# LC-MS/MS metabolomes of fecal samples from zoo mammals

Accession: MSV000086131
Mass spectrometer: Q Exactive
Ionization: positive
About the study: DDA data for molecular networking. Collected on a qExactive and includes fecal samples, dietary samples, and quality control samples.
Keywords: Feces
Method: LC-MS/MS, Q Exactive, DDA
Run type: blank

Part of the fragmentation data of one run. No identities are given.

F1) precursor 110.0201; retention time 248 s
-----
mz 56.965 abund 5
mz 60.045 abund 2
mz 72.937 abund 4
mz 77.999 abund 6
mz 82.065 abund 5
mz 86.006 abund 3
mz 87.004 abund 100
mz 88.004 abund 3
mz 88.023 abund 5
mz 90.948 abund 2
mz 96.009 abund 17
mz 97.009 abund 4
mz 99.013 abund 2
mz 110.020 abund 5
-----

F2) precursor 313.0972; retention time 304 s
-----
mz 84.960 abund 10
mz 169.207 abund 2
mz 192.911 abund 4
mz 208.907 abund 2
mz 210.920 abund 4
mz 220.906 abund 8
mz 230.889 abund 2
mz 238.916 abund 9
mz 248.901 abund 19
mz 266.911 abund 14
mz 267.928 abund 12
mz 271.917 abund 3
mz 295.203 abund 3
mz 313.097 abund 100
-----

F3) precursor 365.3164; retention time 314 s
-----
mz 126.946 abund 2
mz 128.940 abund 2
mz 182.190 abund 6
mz 185.042 abund 4
mz 203.052 abund 17
mz 204.056 abund 2
mz 239.140 abund 10
mz 365.316 abund 100
-----

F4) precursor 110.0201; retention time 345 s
-----
mz 67.054 abund 4
mz 72.937 abund 3
mz 77.999 abund 6
mz 82.065 abund 5
mz 86.006 abund 4
mz 87.004 abund 100
mz 88.004 abund 9
mz 88.023 abund 3
mz 90.948 abund 3
mz 96.009 abund 18
mz 97.009 abund 7
mz 98.014 abund 3
mz 99.013 abund 3
mz 110.020 abund 6
-----

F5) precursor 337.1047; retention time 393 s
-----
mz 106.991 abund 6
mz 122.031 abund 7
mz 168.209 abund 7
mz 204.933 abund 10
mz 232.928 abund 100
mz 250.938 abund 88
mz 255.944 abund 12
mz 273.956 abund 8
mz 337.105 abund 96
-----

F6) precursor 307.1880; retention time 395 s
-----
mz 170.996 abund 1
mz 184.885 abund 4
mz 189.008 abund 1
mz 192.912 abund 4
mz 202.895 abund 25
mz 210.922 abund 4
mz 220.906 abund 100
mz 225.911 abund 6
mz 238.916 abund 24
mz 243.922 abund 24
mz 261.933 abund 5
mz 266.939 abund 2
mz 307.186 abund 13
-----

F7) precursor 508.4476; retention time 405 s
-----
mz 227.175 abund 55
mz 228.179 abund 1
mz 261.319 abund 1
mz 282.279 abund 13
mz 508.447 abund 100
-----

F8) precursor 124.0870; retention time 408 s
-----
mz 56.965 abund 3
mz 60.958 abund 2
mz 79.018 abund 4
mz 81.014 abund 3
mz 82.065 abund 3
mz 83.060 abund 4
mz 84.044 abund 1
mz 88.023 abund 4
mz 90.020 abund 4
mz 107.060 abund 1
mz 124.087 abund 100
-----

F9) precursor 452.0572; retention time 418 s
-----
mz 83.099 abund 5
mz 84.960 abund 25
mz 97.949 abund 5
mz 248.985 abund 7
mz 292.188 abund 6
mz 316.187 abund 6
mz 319.200 abund 10
mz 325.014 abund 7
mz 329.367 abund 5
mz 341.224 abund 6
mz 343.026 abund 18
mz 411.030 abund 100
mz 429.041 abund 94
mz 452.056 abund 25
-----

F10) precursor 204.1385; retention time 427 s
-----
mz 60.045 abund 3
mz 72.937 abund 3
mz 111.968 abund 1
mz 112.967 abund 6
mz 113.964 abund 57
mz 121.957 abund 7
mz 126.055 abund 1
mz 131.974 abund 23
mz 139.968 abund 2
mz 154.990 abund 14
mz 162.983 abund 1
mz 189.114 abund 1
mz 204.138 abund 100
-----

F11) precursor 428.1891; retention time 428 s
-----
mz 154.932 abund 6
mz 172.943 abund 28
mz 190.953 abund 32
mz 195.958 abund 6
mz 213.969 abund 6
mz 305.110 abund 4
mz 309.278 abund 6
mz 323.119 abund 21
mz 341.130 abund 100
mz 342.132 abund 2
mz 346.137 abund 4
mz 359.141 abund 15
mz 364.146 abund 13
mz 382.157 abund 2
-----

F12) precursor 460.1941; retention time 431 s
-----
mz 52.894 abund 2
mz 70.027 abund 2
mz 74.090 abund 2
mz 175.198 abund 2
mz 331.983 abund 2
mz 337.115 abund 3
mz 373.137 abund 10
mz 391.146 abund 100
mz 392.150 abund 5
mz 396.150 abund 2
mz 409.156 abund 25
mz 410.412 abund 2
mz 414.162 abund 23
-----

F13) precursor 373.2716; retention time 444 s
-----
mz 112.976 abund 2
mz 141.942 abund 3
mz 355.264 abund 11
mz 373.271 abund 100
-----

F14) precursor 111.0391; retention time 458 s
-----
mz 70.040 abund 3
mz 70.065 abund 11
mz 72.937 abund 3
mz 77.999 abund 4
mz 87.004 abund 100
mz 88.004 abund 24
mz 89.002 abund 3
mz 96.009 abund 18
mz 97.010 abund 45
mz 98.007 abund 7
mz 100.011 abund 7
mz 106.015 abund 3
-----

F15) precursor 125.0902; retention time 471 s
-----
mz 81.014 abund 3
mz 83.060 abund 35
mz 84.044 abund 8
mz 107.060 abund 7
mz 125.091 abund 100
-----

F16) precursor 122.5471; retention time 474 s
-----
mz 56.965 abund 24
mz 79.018 abund 90
mz 82.065 abund 59
mz 88.023 abund 100
-----

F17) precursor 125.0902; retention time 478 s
-----
mz 83.060 abund 33
mz 84.045 abund 4
mz 84.064 abund 3
mz 107.060 abund 6
mz 125.091 abund 100
-----

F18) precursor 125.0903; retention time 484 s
-----
mz 83.060 abund 34
mz 84.044 abund 3
mz 107.060 abund 7
mz 125.091 abund 100
-----

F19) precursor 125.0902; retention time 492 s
-----
mz 83.060 abund 29
mz 84.045 abund 3
mz 107.060 abund 5
mz 125.091 abund 100
-----

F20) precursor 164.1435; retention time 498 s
-----
mz 122.096 abund 9
mz 123.092 abund 91
mz 124.087 abund 18
mz 124.095 abund 5
mz 164.143 abund 100
-----

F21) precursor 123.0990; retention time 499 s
-----
mz 82.065 abund 100
mz 83.060 abund 30
-----

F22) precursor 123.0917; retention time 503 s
-----
mz 82.065 abund 2
mz 123.092 abund 100
-----

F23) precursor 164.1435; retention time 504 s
-----
mz 122.096 abund 8
mz 123.092 abund 100
mz 124.087 abund 14
mz 124.095 abund 5
mz 164.143 abund 84
-----

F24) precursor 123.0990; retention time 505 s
-----
mz 82.065 abund 100
mz 83.060 abund 31
-----

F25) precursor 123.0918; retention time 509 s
-----
mz 82.065 abund 2
mz 123.092 abund 100
-----

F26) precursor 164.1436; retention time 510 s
-----
mz 122.096 abund 5
mz 123.092 abund 100
mz 124.087 abund 12
mz 124.095 abund 5
mz 164.143 abund 56
-----

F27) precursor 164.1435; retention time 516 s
-----
mz 122.096 abund 3
mz 123.092 abund 100
mz 124.087 abund 10
mz 124.095 abund 4
mz 164.143 abund 45
-----

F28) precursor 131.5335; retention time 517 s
-----
mz 78.999 abund 7
mz 86.096 abund 33
mz 87.004 abund 81
mz 88.004 abund 97
mz 89.002 abund 9
mz 96.009 abund 8
mz 97.010 abund 100
mz 98.007 abund 16
mz 100.014 abund 7
mz 106.015 abund 6
mz 110.020 abund 6
mz 111.020 abund 47
mz 113.964 abund 18
mz 115.964 abund 27
-----

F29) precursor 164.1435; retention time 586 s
-----
mz 122.096 abund 1
mz 123.092 abund 100
mz 124.087 abund 1
mz 124.095 abund 6
mz 164.143 abund 69
-----

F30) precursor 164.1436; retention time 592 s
-----
mz 122.097 abund 4
mz 123.092 abund 100
mz 124.087 abund 2
mz 124.095 abund 6
mz 149.120 abund 1
mz 164.143 abund 84
-----

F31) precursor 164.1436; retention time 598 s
-----
mz 78.977 abund 1
mz 122.097 abund 3
mz 123.092 abund 99
mz 124.087 abund 2
mz 124.095 abund 6
mz 135.105 abund 1
mz 160.973 abund 1
mz 164.144 abund 100
-----

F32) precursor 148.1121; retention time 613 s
-----
mz 64.927 abund 19
mz 82.938 abund 1
mz 105.954 abund 8
mz 123.964 abund 100
mz 124.968 abund 7
mz 148.112 abund 28
-----

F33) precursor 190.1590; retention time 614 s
-----
mz 77.959 abund 2
mz 98.878 abund 2
mz 106.905 abund 8
mz 108.904 abund 41
mz 138.145 abund 2
mz 147.931 abund 2
mz 149.931 abund 32
mz 150.128 abund 8
mz 167.942 abund 3
mz 190.159 abund 100
-----

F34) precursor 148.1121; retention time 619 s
-----
mz 64.927 abund 19
mz 105.954 abund 7
mz 123.964 abund 100
mz 124.968 abund 9
mz 148.112 abund 85
-----

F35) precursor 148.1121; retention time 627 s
-----
mz 64.927 abund 18
mz 82.938 abund 1
mz 105.954 abund 7
mz 123.964 abund 100
mz 124.968 abund 6
mz 148.112 abund 40
-----

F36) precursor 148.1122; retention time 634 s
-----
mz 64.928 abund 22
mz 105.954 abund 7
mz 123.964 abund 100
mz 124.968 abund 9
mz 148.112 abund 43
-----

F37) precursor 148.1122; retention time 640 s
-----
mz 64.927 abund 19
mz 105.954 abund 7
mz 123.964 abund 100
mz 124.968 abund 7
mz 148.112 abund 41
-----

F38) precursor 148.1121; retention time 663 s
-----
mz 64.927 abund 20
mz 105.954 abund 6
mz 108.081 abund 1
mz 123.964 abund 100
mz 124.968 abund 7
mz 148.112 abund 47
-----

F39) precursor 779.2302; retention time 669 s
-----
mz 91.057 abund 100
mz 223.063 abund 25
mz 285.009 abund 46
mz 286.009 abund 26
mz 287.005 abund 29
mz 299.061 abund 52
mz 300.062 abund 25
mz 301.059 abund 28
mz 355.070 abund 43
mz 356.070 abund 28
mz 357.067 abund 44
mz 359.028 abund 38
mz 360.029 abund 31
mz 361.026 abund 44
-----

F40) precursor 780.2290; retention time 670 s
-----
mz 73.047 abund 20
mz 91.057 abund 100
mz 167.056 abund 21
mz 285.009 abund 37
mz 287.008 abund 36
mz 299.061 abund 31
mz 300.062 abund 29
mz 301.059 abund 38
mz 355.071 abund 29
mz 356.070 abund 31
mz 357.067 abund 45
mz 358.068 abund 26
mz 360.029 abund 27
mz 361.026 abund 44
-----

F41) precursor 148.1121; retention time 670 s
-----
mz 64.927 abund 18
mz 105.954 abund 8
mz 108.080 abund 1
mz 123.964 abund 100
mz 124.968 abund 8
mz 148.112 abund 48
-----

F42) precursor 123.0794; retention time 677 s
-----
mz 82.065 abund 100
mz 83.060 abund 75
-----

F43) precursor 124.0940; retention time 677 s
-----
mz 82.065 abund 15
mz 83.060 abund 30
mz 107.061 abund 8
mz 124.095 abund 100
-----

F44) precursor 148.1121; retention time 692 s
-----
mz 64.927 abund 21
mz 105.954 abund 10
mz 108.081 abund 1
mz 123.964 abund 100
mz 124.968 abund 6
mz 148.112 abund 49
-----

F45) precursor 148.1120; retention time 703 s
-----
mz 64.927 abund 17
mz 105.954 abund 7
mz 123.964 abund 100
mz 124.968 abund 6
mz 148.112 abund 42
-----

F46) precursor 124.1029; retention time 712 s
-----
mz 83.060 abund 100
mz 107.060 abund 21
-----

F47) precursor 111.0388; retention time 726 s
-----
mz 87.004 abund 27
mz 88.004 abund 61
mz 89.002 abund 10
mz 97.010 abund 100
mz 98.007 abund 14
mz 100.967 abund 6
mz 106.015 abund 10
mz 106.924 abund 7
-----

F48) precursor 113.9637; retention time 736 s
-----
mz 62.024 abund 3
mz 70.065 abund 4
mz 71.029 abund 84
mz 72.081 abund 3
mz 72.937 abund 13
mz 80.034 abund 42
mz 81.996 abund 6
mz 90.948 abund 3
mz 91.001 abund 100
mz 92.000 abund 17
mz 94.045 abund 5
mz 96.081 abund 3
mz 100.006 abund 12
mz 100.024 abund 4
-----

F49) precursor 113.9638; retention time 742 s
-----
mz 62.024 abund 4
mz 70.029 abund 3
mz 70.065 abund 3
mz 71.029 abund 100
mz 72.937 abund 29
mz 80.034 abund 48
mz 81.996 abund 4
mz 90.948 abund 7
mz 91.001 abund 69
mz 92.000 abund 15
mz 94.045 abund 5
mz 100.006 abund 13
mz 100.025 abund 6
mz 113.964 abund 6
-----

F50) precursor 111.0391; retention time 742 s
-----
mz 55.935 abund 1
mz 56.965 abund 3
mz 70.040 abund 4
mz 72.937 abund 6
mz 77.999 abund 4
mz 87.004 abund 100
mz 88.004 abund 10
mz 88.023 abund 2
mz 90.948 abund 3
mz 96.009 abund 28
mz 97.009 abund 9
mz 98.007 abund 1
mz 99.013 abund 3
-----

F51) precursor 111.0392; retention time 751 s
-----
mz 56.965 abund 2
mz 70.040 abund 3
mz 70.958 abund 2
mz 72.937 abund 6
mz 77.999 abund 3
mz 87.004 abund 100
mz 88.004 abund 6
mz 88.023 abund 2
mz 90.948 abund 2
mz 96.009 abund 27
mz 97.010 abund 6
mz 99.014 abund 3
mz 108.958 abund 2
-----

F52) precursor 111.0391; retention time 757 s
-----
mz 55.935 abund 1
mz 70.040 abund 2
mz 70.942 abund 1
mz 70.958 abund 1
mz 72.937 abund 6
mz 77.999 abund 5
mz 87.004 abund 100
mz 88.004 abund 4
mz 88.023 abund 1
mz 90.948 abund 2
mz 96.009 abund 24
mz 97.010 abund 4
mz 99.014 abund 3
mz 108.958 abund 1
-----

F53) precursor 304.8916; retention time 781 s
-----
mz 84.960 abund 7
mz 180.887 abund 4
mz 192.035 abund 4
mz 197.891 abund 23
mz 208.883 abund 28
mz 209.883 abund 4
mz 215.091 abund 3
mz 215.901 abund 15
mz 226.894 abund 42
mz 235.870 abund 6
mz 253.881 abund 100
mz 254.887 abund 6
mz 258.881 abund 12
mz 276.895 abund 23
-----

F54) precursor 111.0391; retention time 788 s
-----
mz 56.965 abund 4
mz 70.040 abund 2
mz 70.942 abund 3
mz 70.958 abund 2
mz 72.937 abund 6
mz 77.999 abund 5
mz 87.004 abund 100
mz 88.004 abund 8
mz 88.023 abund 4
mz 90.948 abund 3
mz 96.009 abund 26
mz 97.009 abund 9
mz 97.028 abund 3
mz 99.013 abund 3
-----

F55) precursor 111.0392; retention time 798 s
-----
mz 56.965 abund 8
mz 60.045 abund 4
mz 70.942 abund 6
mz 70.958 abund 4
mz 72.937 abund 6
mz 77.999 abund 4
mz 87.004 abund 100
mz 88.004 abund 11
mz 88.023 abund 9
mz 90.948 abund 3
mz 96.009 abund 25
mz 97.009 abund 12
mz 97.028 abund 5
mz 99.013 abund 3
-----

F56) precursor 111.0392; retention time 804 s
-----
mz 56.965 abund 9
mz 60.045 abund 3
mz 70.942 abund 7
mz 70.958 abund 4
mz 72.937 abund 5
mz 77.999 abund 3
mz 79.018 abund 3
mz 87.004 abund 100
mz 88.004 abund 13
mz 88.023 abund 9
mz 96.009 abund 26
mz 97.010 abund 14
mz 97.028 abund 5
mz 98.007 abund 3
-----

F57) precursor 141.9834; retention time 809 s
-----
mz 58.961 abund 8
mz 59.931 abund 16
mz 60.958 abund 26
mz 72.937 abund 9
mz 79.018 abund 24
mz 88.023 abund 20
mz 97.008 abund 14
mz 100.024 abund 26
mz 113.964 abund 22
mz 118.035 abund 10
mz 118.967 abund 100
mz 120.024 abund 87
mz 131.974 abund 8
mz 141.983 abund 16
-----

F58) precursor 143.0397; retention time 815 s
-----
mz 60.958 abund 20
mz 79.018 abund 7
mz 84.960 abund 66
mz 88.023 abund 7
mz 97.008 abund 17
mz 102.013 abund 6
mz 102.022 abund 5
mz 102.970 abund 11
mz 113.964 abund 4
mz 118.967 abund 22
mz 120.024 abund 100
mz 120.965 abund 5
mz 125.023 abund 5
mz 125.986 abund 5
-----

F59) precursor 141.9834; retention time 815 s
-----
mz 56.943 abund 6
mz 59.931 abund 15
mz 60.958 abund 21
mz 72.937 abund 8
mz 97.008 abund 13
mz 100.024 abund 26
mz 100.957 abund 7
mz 101.025 abund 7
mz 113.964 abund 21
mz 118.035 abund 10
mz 118.967 abund 100
mz 120.024 abund 82
mz 131.974 abund 8
mz 141.984 abund 15
-----
